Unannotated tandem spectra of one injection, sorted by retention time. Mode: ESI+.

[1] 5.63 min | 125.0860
质荷比 相对强度
80.0518 56
83.0626 100
84.0457 21
97.0505 22
108.0577 21
116.9740 18

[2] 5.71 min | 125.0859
质荷比 相对强度
80.0486 31
83.0622 57
84.0486 40
101.9511 21
107.0502 26
107.0630 36
108.0569 27
109.0511 20
125.0883 100

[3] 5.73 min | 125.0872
质荷比 相对强度
83.0518 100
95.0486 67
107.0585 71

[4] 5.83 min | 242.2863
质荷比 相对强度
83.0646 13
96.0894 13
100.0778 16
107.0547 5
112.0349 14
113.0176 14
117.0687 13
125.9235 9
129.0504 42
145.0458 8
147.0169 15
149.0793 9
153.9839 15
168.0603 10
242.2888 100

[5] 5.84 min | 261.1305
质荷比 相对强度
93.0737 14
95.0448 15
105.0696 15
117.0673 20
133.1004 20
187.1249 15
196.0779 13
261.1322 100

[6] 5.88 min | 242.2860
质荷比 相对强度
86.1039 8
95.0878 20
113.0141 6
129.0563 25
130.0504 6
132.0869 9
139.8165 6
145.0430 7
195.0968 6
199.2196 5
242.2879 100

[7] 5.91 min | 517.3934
质荷比 相对强度
179.0047 8
180.9828 8
182.9990 8
194.9972 16
195.9984 7
197.0134 74
198.0139 17
198.9923 45
200.9895 8
201.0073 8
210.9905 12
213.0080 100
214.0075 9
214.9877 51
215.9873 12
217.0013 44
229.0028 77
230.0063 9
231.0184 33
232.9981 76
233.9993 9
234.9921 9
247.0134 89
248.0144 19
249.0115 9
295.1228 17
309.1371 6
517.3936 31

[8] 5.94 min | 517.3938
质荷比 相对强度
169.0367 7
179.0015 8
182.9967 13
194.9984 19
196.9761 11
197.0136 93
198.0163 11
198.9938 37
210.9956 8
213.0076 100
214.0100 15
214.9878 42
215.9874 9
217.0028 45
219.0006 9
229.0030 67
230.0038 15
231.0186 38
232.0188 9
232.9982 77
233.9941 8
234.9955 8
247.0130 94
248.0139 24
249.0037 12
295.1235 11
309.1360 8
517.3923 20

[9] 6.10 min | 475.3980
质荷比 相对强度
75.0277 8
88.0681 4
118.9981 5
121.0159 4
137.0112 8
139.0270 5
153.0053 18
155.0206 41
156.9962 5
158.0064 4
171.0144 100
172.0195 20
172.9935 7
175.0297 5
189.0270 5
194.0267 3
239.1150 4
361.2016 3
391.3044 4
473.3384 11
475.4001 6

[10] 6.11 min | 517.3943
质荷比 相对强度
179.0048 10
180.9822 12
182.9965 13
194.9970 15
196.9778 12
197.0141 100
198.0144 11
198.9932 47
210.9929 21
213.0086 86
214.0105 11
214.9874 43
215.9926 5
217.0031 49
218.0027 8
229.0039 83
230.0043 14
231.0170 34
232.0191 5
232.9978 64
233.9986 13
247.0131 92
248.0144 13
249.0092 10
295.1251 10
296.1205 7
309.1411 7
517.3953 40

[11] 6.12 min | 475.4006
质荷比 相对强度
121.0150 6
137.0107 10
139.0273 4
153.0060 13
155.0201 37
157.0010 17
170.9867 3
171.0158 100
172.0181 7
173.0128 6
189.0289 5
223.1189 9
239.1126 4

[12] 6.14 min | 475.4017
质荷比 相对强度
119.0016 3
121.0155 12
122.0109 5
125.0053 3
137.0086 6
139.0276 8
153.0041 13
155.0207 54
156.0194 11
171.0155 100
172.0177 14
172.9930 4
173.0137 12
189.0247 7
212.0422 3
223.1185 5
224.1208 4
239.1163 5
391.3123 4
472.2438 3
475.4050 5

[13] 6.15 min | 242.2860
质荷比 相对强度
93.0597 5
113.0172 7
116.0612 6
124.1123 4
128.0625 3
129.0483 17
168.0584 6
200.1561 3
200.2050 4
202.0464 4
215.1192 6
223.1674 4
242.2876 100

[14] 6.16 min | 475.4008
质荷比 相对强度
93.0379 5
137.0107 13
138.0120 4
139.0301 8
153.0063 22
155.0194 36
156.0209 5
157.0034 12
171.0159 100
172.0152 20
173.0055 7
173.0307 4
189.0254 7
223.1201 4
475.4007 6

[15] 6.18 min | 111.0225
质荷比 相对强度
74.9382 6
88.0078 8
89.0037 5
93.9579 3
97.0120 100
98.0086 30
100.0125 6
106.0175 83
107.0135 57

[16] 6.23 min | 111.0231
质荷比 相对强度
84.9447 5
88.0104 9
88.0278 6
88.1177 4
89.0054 11
93.9569 4
94.9443 4
97.0121 90
97.0602 6
98.0108 16
100.1248 6
101.9502 4
106.0171 100
107.0140 9

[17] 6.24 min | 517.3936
质荷比 相对强度
179.0010 12
180.9818 9
182.9972 18
194.9979 23
196.9784 11
197.0134 97
198.0135 10
198.9930 53
199.9938 8
200.9888 7
210.9919 13
213.0085 100
214.0088 15
214.9883 51
215.0209 13
215.9873 10
217.0029 46
218.0038 10
229.0029 81
230.0037 12
231.0178 53
232.9979 87
233.9982 10
247.0136 100
248.0140 16
249.0113 14
295.1213 13
517.3868 13

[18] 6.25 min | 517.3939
质荷比 相对强度
180.9813 7
182.9978 13
194.9978 13
196.9771 9
197.0133 84
198.0151 15
198.9938 54
199.9921 8
210.9925 10
213.0084 100
214.0089 11
214.9883 51
215.0217 6
215.9860 6
217.0037 40
229.0035 71
230.0037 13
231.0183 39
232.0208 9
232.9988 65
233.9986 10
234.9969 7
247.0133 89
248.0141 17
248.9956 8
295.1187 9
309.1393 10
517.3927 21

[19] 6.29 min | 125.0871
质荷比 相对强度
80.0535 11
82.0553 7
83.0626 56
100.9477 7
116.9761 7
123.0567 8
125.0868 100

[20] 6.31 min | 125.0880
质荷比 相对强度
74.9408 11
82.0586 16
83.0629 62
84.0612 26
84.0850 16
85.0413 14
101.9512 16
107.0670 18
108.0442 18
116.9754 13
125.0851 100

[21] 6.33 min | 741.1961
质荷比 相对强度
79.0571 15
81.0725 24
83.0874 10
91.0592 75
93.0731 12
95.0876 19
107.0855 8
137.0993 8
149.0468 12
149.1329 10
167.0562 51
184.0751 42
225.0451 31
227.0426 12
239.0982 12
266.9981 7
268.9775 8
283.0363 9
285.0060 6
299.0628 100
300.0695 18
344.9823 20
346.9756 8
355.0676 14
357.0759 7
359.0285 10
429.0901 10
603.5350 15

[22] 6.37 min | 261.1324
质荷比 相对强度
112.0768 15
113.0377 15
116.9733 12
121.0742 11
126.0791 10
130.9986 10
151.1016 14
162.1005 8
163.1258 14
175.1337 10
177.0912 16
195.1099 6
217.0824 17
228.8930 8
230.8762 17
259.1191 12
261.1326 100

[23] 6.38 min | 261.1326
质荷比 相对强度
81.0618 19
105.0490 12
132.0865 17
144.0561 17
145.0668 14
155.0456 16
162.0898 5
261.1320 100

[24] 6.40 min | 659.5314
质荷比 相对强度
81.0696 12
83.0868 19
87.0510 12
105.0730 17
109.1016 12
135.1188 12
138.0138 12
143.9843 10
147.1180 10
171.0202 16
175.1348 11
184.0773 21
205.2038 14
214.1852 11
230.9911 12
242.2424 12
326.2274 12
328.9191 10
330.1372 13
335.2616 11
337.1998 12
383.2361 11
410.2976 11
470.3976 10
477.0686 11
657.5068 25
657.5835 23
659.5334 100

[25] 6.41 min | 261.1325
质荷比 相对强度
110.9612 10
123.0872 9
133.0063 12
150.1281 13
162.1089 12
176.0761 11
176.1222 8
203.1296 11
215.1431 10
224.0915 6
226.9030 9
229.1465 19
261.1304 100

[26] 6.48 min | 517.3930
质荷比 相对强度
164.9908 8
179.0027 8
180.9797 10
182.9977 12
194.9966 26
196.9766 11
197.0131 100
198.0130 16
198.9932 42
199.9936 9
210.9931 13
213.0084 83
214.0077 15
214.9878 51
215.9874 11
217.0025 47
229.0024 89
230.0048 16
231.0185 40
232.0190 8
232.9975 82
233.9971 12
234.9922 8
247.0139 98
248.0125 17
249.0075 15
295.1220 12
517.3935 39

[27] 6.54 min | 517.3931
质荷比 相对强度
179.0029 11
180.9832 10
182.9973 17
194.9980 21
196.9780 11
197.0136 87
198.0135 15
198.9934 49
199.9939 9
210.9924 11
213.0079 99
214.0073 17
214.9887 53
215.0228 16
215.9900 9
217.0029 50
229.0023 98
230.0039 14
231.0181 42
232.0186 9
232.9983 72
233.9975 9
247.0135 100
248.0140 16
249.0007 10
295.1234 10
309.1389 7
517.3951 29

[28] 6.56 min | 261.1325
质荷比 相对强度
93.0732 14
105.0724 11
106.0517 12
116.9750 10
117.0632 10
118.0688 16
118.9503 12
120.0810 16
133.9717 12
139.0670 5
150.0626 12
161.0485 9
163.0859 12
187.0749 13
204.1818 12
216.1349 14
246.9135 13
261.1357 100

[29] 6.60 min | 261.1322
质荷比 相对强度
121.0814 14
128.9711 9
133.0683 12
135.0799 9
151.0349 13
160.0374 5
184.0927 9
189.0913 8
202.1061 13
243.2133 10
261.1325 100

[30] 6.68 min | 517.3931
质荷比 相对强度
164.9880 9
169.0352 10
179.0035 9
180.9813 9
182.9970 17
194.9975 22
196.9778 10
197.0134 95
198.0134 18
198.9933 48
210.9910 13
213.0079 100
214.0072 11
214.9879 52
215.0237 15
215.9880 11
217.0027 49
229.0037 99
230.0045 12
231.0184 53
232.9976 68
233.9982 16
234.9945 12
247.0130 79
248.0130 21
249.0132 10
295.1228 16
517.3943 42

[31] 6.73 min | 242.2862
质荷比 相对强度
95.0489 7
113.0207 19
116.9677 7
121.1050 4
125.0991 4
145.0470 7
149.0985 9
155.0458 10
169.1024 4
189.0930 9
223.1561 9
242.2873 100

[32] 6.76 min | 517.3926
质荷比 相对强度
95.0875 16
107.0876 12
109.1035 22
141.0714 13
169.0602 13
180.9846 19
182.9957 18
194.9978 43
197.0152 48
198.0133 15
198.9927 33
213.0070 59
214.0092 28
214.9830 50
215.0294 33
216.9997 36
229.0033 100
230.0029 25
231.0212 34
232.9978 52
235.0052 15
247.0122 58
248.0117 20
248.9818 14
295.1247 16
407.2486 14
515.3586 44
517.3969 60

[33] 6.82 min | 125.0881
质荷比 相对强度
80.0507 9
81.0473 8
83.0627 100
84.0553 22
84.9592 3
85.1224 4
107.0614 28
108.0622 7
110.9629 6
125.0848 86

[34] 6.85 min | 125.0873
质荷比 相对强度
82.0644 4
83.0613 100
84.0579 25
100.9484 11
103.0437 5
106.0298 5
107.0672 11
116.9740 6
125.0875 78

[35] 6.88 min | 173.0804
质荷比 相对强度
83.0901 17
91.0532 19
93.0439 18
93.0601 15
114.0942 22
116.0598 14
118.0681 10
129.0842 19
133.9311 16
173.0820 100

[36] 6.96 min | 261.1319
质荷比 相对强度
106.0698 10
107.0484 11
119.9730 7
122.0876 10
125.0854 7
133.9695 6
147.0612 7
148.0825 6
154.0149 6
174.0885 8
218.1261 6
220.1332 10
246.9057 4
248.1090 6
251.9104 9
261.1339 100

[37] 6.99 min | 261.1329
质荷比 相对强度
110.9574 24
132.0738 13
133.9787 8
136.0522 6
143.0865 8
147.0805 7
148.0868 9
149.1241 15
162.0980 5
169.0753 7
191.1155 14
202.0970 7
204.1373 10
228.8985 11
247.8992 6
256.8896 5
259.1175 26
261.1350 100

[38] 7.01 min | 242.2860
质荷比 相对强度
85.1031 8
95.0951 5
105.0460 4
123.0883 10
129.0465 8
145.0457 14
149.8195 7
167.1043 6
175.0774 5
180.1688 6
192.8716 6
210.9191 6
223.1630 9
225.0977 5
225.1387 11
242.2873 100

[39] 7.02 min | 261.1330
质荷比 相对强度
88.0225 12
92.9495 7
93.0581 10
93.0703 9
115.9639 14
123.0414 11
131.0849 9
132.0587 15
138.1084 15
142.0867 14
150.0923 15
160.0543 9
160.0795 9
162.1082 8
165.0743 13
167.0682 8
205.0858 10
220.8710 7
230.8763 14
261.1326 100

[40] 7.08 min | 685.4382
质荷比 相对强度
81.0732 7
87.0462 5
95.0884 11
109.1034 6
125.0905 5
135.1216 8
159.1154 8
171.0179 5
184.0761 6
192.0696 5
225.0324 5
240.9798 7
243.9420 5
251.0522 8
258.9940 6
271.0006 4
315.1234 5
383.1383 7
384.1432 5
439.2011 5
441.2043 6
483.9315 5
497.2716 8
597.9443 11
598.9555 5
683.4243 5
683.5791 8
685.4352 100

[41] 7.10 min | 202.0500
质荷比 相对强度
100.9547 9
106.0443 4
132.0571 14
159.0937 12
161.0440 14
162.1140 10
184.0954 9
184.2083 14
202.0510 100

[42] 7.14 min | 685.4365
质荷比 相对强度
81.0722 8
83.0476 3
87.0474 3
95.0877 10
107.0885 8
109.0986 4
121.1051 6
125.0028 9
135.1222 3
149.1326 4
171.0201 3
184.0763 4
198.9932 4
240.9821 6
251.0457 3
256.9866 5
258.9922 4
327.0836 5
328.0831 11
384.1476 5
440.2082 8
441.2085 8
495.2583 4
496.2668 10
552.3389 4
553.3333 5
597.9480 10
685.4384 100

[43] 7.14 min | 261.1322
质荷比 相对强度
74.9370 6
83.0767 9
92.9469 10
111.1060 10
149.0664 7
149.0960 32
150.1092 11
150.1439 9
151.1143 6
175.1494 10
178.1002 10
202.1073 10
210.9233 10
218.1525 8
238.8769 16
256.8919 10
259.1153 9
261.1306 100

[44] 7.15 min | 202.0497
质荷比 相对强度
78.0254 12
86.0631 12
91.0590 10
92.0501 10
132.9523 9
144.0839 10
147.0915 11
158.0789 8
158.1003 6
163.0882 9
184.0903 8
202.0509 100

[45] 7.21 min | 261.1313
质荷比 相对强度
93.0735 7
105.0499 11
116.9772 14
119.0517 7
119.0642 10
121.0724 7
125.0982 7
127.0347 10
135.0858 8
147.1026 8
149.0378 9
174.0788 7
214.9917 7
216.1573 8
226.1305 11
233.1312 5
259.1181 6
261.1347 100

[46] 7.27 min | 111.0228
质荷比 相对强度
84.0453 11
88.0053 29
97.0116 73
97.1248 12
98.0088 11
106.0173 100
107.0171 30

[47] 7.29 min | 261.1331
质荷比 相对强度
74.9367 6
88.0247 10
105.0720 11
121.9923 5
123.0423 12
137.1025 12
142.0825 11
142.9852 12
148.0937 12
156.0484 10
159.1153 10
175.1223 8
202.1274 10
204.1389 7
205.1800 7
218.1089 15
233.8866 10
261.1298 100

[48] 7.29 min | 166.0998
质荷比 相对强度
82.0676 9
83.0607 5
84.0469 8
85.0502 8
94.0304 5
98.0643 4
107.0722 6
108.0630 6
111.0892 8
116.9720 5
119.0584 4
122.0393 5
122.0848 6
124.0880 100
125.0856 38
148.0961 7

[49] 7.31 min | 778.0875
质荷比 相对强度
79.0554 5
81.0720 9
83.0656 4
87.0461 17
95.0868 4
99.0836 5
107.0877 6
151.0082 6
184.0749 16
233.1383 5
233.9855 16
243.9432 14
261.9520 4
264.9333 5
297.9299 9
307.9800 5
313.2010 4
317.9424 6
357.9595 6
409.9459 5
429.9528 8
449.9606 13
469.9642 10
561.9698 11
693.9929 100
694.9957 21
736.0414 8
778.0787 12

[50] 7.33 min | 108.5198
质荷比 相对强度
74.9393 81
92.0386 31
106.0151 100
107.0168 81

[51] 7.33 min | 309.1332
质荷比 相对强度
83.0852 78
96.0440 55
114.1203 90
116.9858 87
127.0558 50
145.0802 100
149.8321 100
151.1166 73
158.0822 75
194.1007 28
217.0981 75
226.2602 80
269.3042 60
281.1597 80
294.0692 93

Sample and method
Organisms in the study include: Mus musculus, Trypanosoma cruzi
MS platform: maXis
Project: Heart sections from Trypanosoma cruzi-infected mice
